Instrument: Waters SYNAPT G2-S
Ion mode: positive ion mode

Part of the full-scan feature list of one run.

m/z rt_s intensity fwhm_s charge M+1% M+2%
631.1331 24 1.9e3 9 - - -
586.1154 24 1.9e3 7 - - -
311.1011 24 1.7e3 8 - - -
527.0764 24 1.7e3 8 - - -
621.1136 24 1.7e3 13 - - -
373.1542 24 1.7e3 7 - - -
623.0927 24 1.6e3 7 - - -
177.0689 24 1.6e3 8 - - -
383.1059 24 1.5e3 6 - - -
493.0703 24 1.5e3 5 - - -
375.1329 24 1.5e3 7 - - -
249.1843 24 1.5e3 10 - - -
621.1780 24 1.4e3 6 - - -
277.0948 24 1.4e3 13 - - -
1134.2944 24 1.4e3 4 - - -
548.4834 24 1.3e3 15 3 90 -
461.1082 24 1.3e3 9 - - -
153.0689 24 1.3e3 13 - - -
475.1347 24 1.3e3 10 - - -
328.1188 24 1.2e3 8 - - -
549.0653 24 1.2e3 15 - - -
269.1342 24 1.2e3 4 - - -
396.1570 24 1.2e3 12 - - -
191.0854 24 1.2e3 7 - - -
549.3274 24 1.2e3 8 - - -
237.1108 24 1.2e3 7 - - -
209.1168 24 1.1e3 4 - - -
673.0554 24 1.1e3 9 - - -
244.2633 24 1.1e3 7 - - -
549.0902 24 1.1e3 8 - - -
119.0858 24 1.0e3 10 - - -
595.1662 24 1.0e3 9 - - -
137.9646 24 9.0e2 15 - - -
548.1522 25 1.4e4 10 - - -
526.1320 25 1.3e4 10 1 23 -
605.1411 25 1.2e4 10 1 37 40
525.8402 25 9.8e3 8 - - -
525.4848 25 7.8e3 8 3 51 -
525.9984 25 6.7e3 7 - - -
525.9238 25 6.6e3 9 - - -
